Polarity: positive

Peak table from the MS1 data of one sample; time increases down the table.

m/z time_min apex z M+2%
560.509 16.37 1.0e2 - -
613.517 16.37 8.6e1 - -
476.416 16.37 7.8e1 - -
644.615 16.37 7.2e1 - -
516.439 16.37 6.5e1 - -
664.670 16.37 6.4e1 - -
716.562 16.37 4.5e1 - -
510.495 16.38 1.2e2 - -
568.578 16.38 1.1e2 - -
465.402 16.38 1.1e2 - -
462.397 16.38 8.3e1 - -
467.428 16.38 8.2e1 - -
539.534 16.38 8.1e1 - -
633.581 16.38 7.8e1 - -
660.646 16.38 7.5e1 - -
146.984 16.38 7.3e1 - -
217.107 16.38 6.6e1 - -
969.677 16.38 6.4e1 - -
630.488 16.38 6.3e1 - -
349.288 16.38 5.5e1 - -
619.438 16.38 4.8e1 - -
941.638 16.38 4.3e1 - -
384.358 16.38 4.1e1 - -
925.660 16.39 1.2e2 - -
573.444 16.39 1.1e2 - -
380.328 16.39 9.7e1 - -
591.560 16.39 9.0e1 - -
461.375 16.39 8.9e1 - -
703.565 16.39 8.0e1 - -
612.520 16.39 7.2e1 - -
922.727 16.39 3.4e1 - -
935.717 16.39 3.3e1 - -
536.173 16.39 3.3e1 - -
441.364 16.40 1.0e2 - -
616.473 16.40 9.9e1 - -
565.551 16.40 9.9e1 - -
422.373 16.40 9.3e1 - -
523.499 16.40 8.1e1 - -
598.514 16.40 7.8e1 - -
371.276 16.40 5.7e1 - -
660.499 16.40 5.7e1 - -
717.579 16.40 4.6e1 - -
542.573 16.40 3.1e1 - -
379.307 16.40 1.2e2 - -
480.445 16.40 1.1e2 - -
391.296 16.40 9.3e1 - -
394.348 16.40 8.2e1 - -
558.501 16.40 6.7e1 - -
621.619 16.40 6.7e1 - -
921.705 16.40 6.6e1 - -
533.380 16.40 6.2e1 - -
690.684 16.40 5.3e1 - -
668.602 16.40 5.2e1 - -
541.550 16.40 4.4e1 - -
534.496 16.41 1.1e2 - -
551.527 16.41 1.1e2 - -
622.630 16.41 1.0e2 - -
648.637 16.41 1.0e2 - -
517.445 16.41 9.5e1 - -
607.595 16.41 8.2e1 - -
462.404 16.41 7.4e1 - -
644.497 16.41 6.4e1 - -
554.561 16.42 1.2e2 - -
479.432 16.42 1.0e2 - -
897.612 16.42 6.7e1 - -
433.352 16.42 6.2e1 - -
409.365 16.42 6.0e1 - -
890.699 16.42 5.9e1 - -
514.429 16.42 5.8e1 - -
412.395 16.42 5.4e1 - -
382.340 16.42 5.0e1 - -
620.615 16.43 1.0e2 - -
506.466 16.43 1.0e2 - -
535.494 16.43 9.7e1 - -
605.562 16.43 9.6e1 - -
436.393 16.43 9.0e1 - -
613.529 16.43 8.0e1 - -
599.508 16.43 8.0e1 - -
699.610 16.43 6.9e1 - -
882.644 16.43 6.7e1 - -
381.328 16.43 4.5e1 - -
760.581 16.43 3.3e1 - -
531.436 16.44 1.2e2 - -
545.465 16.44 1.1e2 - -
560.519 16.44 1.0e2 - -
451.399 16.44 8.5e1 - -
499.411 16.44 8.5e1 - -
585.495 16.44 7.6e1 - -
425.376 16.44 7.4e1 - -
429.313 16.44 5.5e1 - -
406.345 16.44 5.0e1 - -
631.602 16.44 4.9e1 - -
652.678 16.44 4.7e1 - -
891.690 16.44 4.7e1 - -
704.704 16.44 4.2e1 - -
642.558 16.45 1.1e2 - -
508.484 16.45 1.1e2 - -
459.355 16.45 8.9e1 - -
687.566 16.45 7.0e1 - -
664.675 16.45 6.9e1 - -
853.588 16.45 6.7e1 - -
553.444 16.45 6.6e1 - -
195.125 16.45 3.7e1 - -
141.960 16.45 3.3e1 - -
685.538 16.46 1.1e2 - -
571.478 16.46 1.0e2 - -
473.371 16.46 9.3e1 - -
532.484 16.46 8.4e1 - -
501.414 16.46 8.2e1 - -
838.620 16.46 7.7e1 - -
504.450 16.46 7.7e1 - -
846.666 16.46 7.6e1 1 -
497.471 16.46 7.4e1 - -
853.573 16.46 6.1e1 - -
412.387 16.46 5.7e1 - -
747.579 16.46 5.0e1 - -
378.322 16.46 3.6e1 - -
632.602 16.46 1.1e2 - -
494.459 16.46 1.1e2 - -
587.497 16.46 1.0e2 - -
549.503 16.46 1.0e2 - -
475.402 16.46 9.2e1 - -
553.555 16.46 8.1e1 - -
490.432 16.46 7.1e1 - -
643.544 16.46 7.0e1 - -
743.624 16.46 4.4e1 - -
610.188 16.46 4.3e1 - -
603.545 16.47 1.1e2 - -
491.428 16.47 9.9e1 - -
555.453 16.47 6.8e1 - -
540.440 16.47 6.6e1 - -
368.315 16.47 6.4e1 - -
716.551 16.47 5.7e1 - -
655.570 16.47 5.6e1 - -
389.297 16.47 4.9e1 - -
103.959 16.47 4.9e1 - -
512.418 16.48 1.2e2 - -
563.525 16.48 1.1e2 - -
612.525 16.48 9.4e1 - -
596.610 16.48 8.3e1 - -
802.637 16.48 8.2e1 1 -
465.416 16.48 8.2e1 - -
530.456 16.48 7.6e1 - -
313.238 16.48 5.4e1 - -
398.374 16.48 5.0e1 - -
735.436 16.48 4.8e1 - -
816.652 16.48 3.4e1 - -
533.477 16.49 9.5e1 - -
461.385 16.49 8.4e1 - -
448.386 16.49 7.7e1 - -
367.313 16.49 6.9e1 - -
630.493 16.49 6.1e1 - -
433.356 16.49 5.8e1 - -
637.638 16.49 5.4e1 - -
688.670 16.49 4.7e1 - -
748.582 16.49 4.3e1 - -
395.347 16.49 3.9e1 - -
839.614 16.49 3.8e1 - -
704.539 16.49 3.5e1 - -
708.502 16.49 3.5e1 - -
520.484 16.50 1.1e2 - -
408.363 16.50 9.0e1 - -
503.432 16.50 8.9e1 - -
464.417 16.50 8.8e1 - -
599.516 16.50 8.7e1 - -
394.350 16.50 7.8e1 - -
581.580 16.50 7.8e1 - -
443.345 16.50 7.7e1 - -
415.306 16.50 7.1e1 - -
663.481 16.50 6.3e1 - -
336.298 16.50 5.4e1 - -
470.460 16.50 4.2e1 - -
732.545 16.50 3.5e1 - -
450.402 16.51 1.1e2 - -
527.439 16.51 9.5e1 - -
758.610 16.51 8.7e1 1 -
638.652 16.51 7.5e1 - -
765.537 16.51 7.2e1 - -
460.378 16.51 6.6e1 - -
795.578 16.51 5.3e1 - -
624.535 16.51 4.2e1 - -
284.297 16.51 2.9e1 - -
391.300 16.51 1.1e2 - -
437.389 16.51 7.9e1 - -
631.548 16.51 7.7e1 - -
495.457 16.51 7.4e1 - -
568.470 16.51 6.4e1 - -
471.368 16.51 5.7e1 - -
607.502 16.51 5.5e1 - -
598.522 16.52 9.1e1 - -
481.446 16.52 8.0e1 - -
525.516 16.52 7.3e1 - -
421.356 16.52 6.8e1 - -
457.358 16.52 6.4e1 - -
533.369 16.52 6.1e1 - -
486.399 16.52 5.4e1 - -
516.444 16.52 5.4e1 - -
398.381 16.52 4.8e1 - -
427.392 16.52 4.8e1 - -
714.591 16.53 1.0e2 - -
420.361 16.53 6.1e1 - -
712.612 16.53 5.8e1 - -
717.589 16.53 4.0e1 - -
727.601 16.53 3.7e1 - -
468.394 16.54 1.2e2 - -
523.488 16.54 1.2e2 - -
582.598 16.54 9.9e1 - -
489.416 16.54 7.9e1 - -
660.499 16.54 4.6e1 - -
366.322 16.55 1.2e2 - -
589.522 16.55 1.1e2 - -
380.325 16.55 9.4e1 - -
561.508 16.55 9.2e1 - -
519.459 16.55 9.1e1 - -
381.326 16.55 6.4e1 - -
469.302 16.55 6.2e1 - -
674.664 16.55 6.1e1 - -
876.691 16.55 4.8e1 - -
605.557 16.56 1.1e2 - -
659.544 16.56 1.1e2 - -
450.407 16.56 9.6e1 - -
593.586 16.56 9.2e1 - -
437.383 16.56 9.2e1 - -
603.560 16.56 9.1e1 - -
464.422 16.56 7.5e1 - -
715.593 16.56 7.1e1 - -
721.508 16.56 6.2e1 - -
322.299 16.56 5.3e1 - -
377.302 16.56 5.3e1 - -
370.343 16.56 3.4e1 - -
487.383 16.57 1.1e2 - -
684.589 16.57 8.8e1 - -
448.323 16.57 8.8e1 - -
473.378 16.57 7.8e1 - -
660.519 16.57 6.9e1 - -
607.603 16.57 6.2e1 - -
688.528 16.57 5.9e1 - -
313.239 16.57 5.8e1 - -
881.661 16.57 3.4e1 - -
365.287 16.57 3.0e1 - -
512.414 16.57 1.2e2 - -
423.358 16.57 9.8e1 - -
477.415 16.57 9.5e1 - -
493.447 16.57 8.8e1 - -
671.575 16.57 8.0e1 - -
703.572 16.57 7.9e1 - -
677.476 16.57 7.0e1 - -
512.525 16.57 6.9e1 - -
574.444 16.57 6.8e1 - -
723.587 16.57 5.8e1 - -
471.361 16.57 4.7e1 - -
412.390 16.57 4.6e1 - -
102.092 16.57 4.1e1 - -
615.517 16.58 1.2e2 - -
510.497 16.58 1.2e2 - -
521.478 16.58 1.1e2 - -
449.381 16.58 8.8e1 - -
480.445 16.58 8.7e1 - -
540.555 16.58 7.1e1 - -
736.469 16.58 5.1e1 - -
730.557 16.58 4.8e1 - -
403.305 16.58 4.4e1 - -
623.631 16.58 4.2e1 - -
635.426 16.58 3.7e1 - -
389.293 16.58 3.4e1 - -
324.327 16.58 3.0e1 - -
670.562 16.59 1.1e2 - -
560.508 16.59 1.0e2 - -
565.547 16.59 9.8e1 - -
551.531 16.59 9.6e1 - -
473.368 16.59 9.2e1 - -
630.597 16.59 7.8e1 - -
655.554 16.59 6.3e1 - -
511.406 16.59 6.0e1 - -
660.653 16.59 5.0e1 - -
389.287 16.59 4.2e1 - -
710.620 16.59 4.1e1 - -
695.586 16.59 4.0e1 - -
791.613 16.59 3.8e1 - -
459.357 16.60 9.7e1 - -
644.510 16.60 8.1e1 - -
461.376 16.60 7.9e1 - -
610.616 16.60 7.7e1 - -
618.476 16.60 6.1e1 - -
354.297 16.60 5.6e1 - -
514.443 16.60 5.3e1 - -
444.358 16.60 4.6e1 - -
678.484 16.60 3.7e1 - -
602.555 16.61 1.1e2 - -
380.331 16.61 9.8e1 - -
517.444 16.61 9.4e1 - -
443.340 16.61 9.2e1 - -
479.426 16.61 8.7e1 - -
182.191 16.61 3.1e1 - -
503.426 16.62 9.3e1 - -
501.409 16.62 8.8e1 - -
568.594 16.62 7.6e1 - -
425.375 16.62 7.4e1 - -
534.492 16.62 1.1e2 - -
626.538 16.62 1.1e2 - -
588.534 16.62 9.4e1 - -
630.589 16.62 9.1e1 - -
641.537 16.62 8.3e1 - -
627.537 16.62 8.3e1 - -
640.546 16.62 7.3e1 - -
411.359 16.62 7.2e1 - -
421.355 16.62 6.4e1 - -
498.502 16.62 6.3e1 - -
217.110 16.62 5.8e1 - -
621.616 16.62 5.5e1 - -
617.588 16.62 4.9e1 - -
652.679 16.62 4.5e1 - -
717.554 16.62 3.4e1 - -
761.583 16.62 3.2e1 - -
251.187 16.62 3.1e1 - -
594.602 16.63 1.2e2 - -
554.564 16.63 1.0e2 1 -
582.503 16.63 9.9e1 - -
631.534 16.63 9.7e1 - -
597.516 16.63 9.5e1 - -
466.430 16.63 8.5e1 - -
504.443 16.63 8.4e1 - -
684.579 16.63 8.0e1 - -
394.350 16.63 7.2e1 - -
711.591 16.63 4.8e1 - -
607.562 16.64 1.1e2 - -
557.455 16.64 9.7e1 - -
583.502 16.64 9.2e1 - -
648.644 16.64 8.4e1 - -
397.344 16.64 7.6e1 - -
541.450 16.64 7.5e1 - -
754.636 16.64 4.8e1 - -
510.501 16.65 1.0e2 - -
543.448 16.65 1.0e2 - -
577.531 16.65 1.0e2 - -
443.335 16.65 9.8e1 - -
540.543 16.65 8.3e1 - -
596.610 16.65 7.9e1 - -
597.504 16.65 7.2e1 - -
643.551 16.65 6.8e1 - -
444.351 16.65 4.8e1 - -
718.270 16.65 3.7e1 - -
571.477 16.66 1.2e2 - -
537.511 16.66 1.0e2 - -
626.550 16.66 9.0e1 - -
532.483 16.66 8.8e1 - -
515.425 16.66 8.5e1 - -
504.451 16.66 7.3e1 - -
500.403 16.66 5.1e1 - -
349.293 16.66 4.9e1 - -
729.600 16.66 4.5e1 - -
291.252 16.66 4.3e1 - -
472.374 16.66 4.2e1 - -
484.495 16.66 3.3e1 - -
507.464 16.67 1.1e2 - -
450.411 16.67 1.0e2 - -
466.423 16.67 9.1e1 - -
451.403 16.67 8.6e1 - -
585.504 16.67 8.2e1 - -
477.411 16.67 7.6e1 - -
382.344 16.67 3.9e1 - -
464.417 16.68 9.8e1 - -
599.509 16.68 8.2e1 - -
705.527 16.68 7.5e1 - -
660.643 16.68 7.1e1 - -
512.520 16.68 7.0e1 - -
610.626 16.68 6.9e1 - -
660.508 16.68 5.4e1 - -
412.383 16.68 4.9e1 - -
369.320 16.68 4.2e1 - -
706.515 16.68 3.5e1 - -
423.354 16.68 1.0e2 - -
463.403 16.68 9.0e1 - -
599.518 16.68 7.5e1 - -
476.408 16.68 6.4e1 - -
728.609 16.68 6.2e1 - -
352.310 16.68 4.4e1 - -
422.355 16.69 1.1e2 - -
437.378 16.69 1.1e2 - -
579.551 16.69 1.1e2 - -
261.149 16.69 1.0e2 - -
449.382 16.69 9.5e1 - -
543.456 16.69 9.3e1 - -
568.583 16.69 8.7e1 - -
624.642 16.69 7.7e1 - -
488.403 16.69 7.4e1 - -
419.362 16.69 7.3e1 - -
540.443 16.69 7.0e1 - -
411.365 16.69 6.6e1 - -
377.310 16.69 6.5e1 - -
581.589 16.69 6.3e1 - -
707.504 16.69 6.1e1 - -
583.603 16.69 4.8e1 - -
430.256 16.69 4.2e1 - -
589.526 16.70 9.7e1 - -
495.454 16.70 9.1e1 - -
517.447 16.70 8.4e1 - -
701.582 16.70 8.0e1 - -
490.422 16.70 8.0e1 - -
676.665 16.70 6.6e1 - -
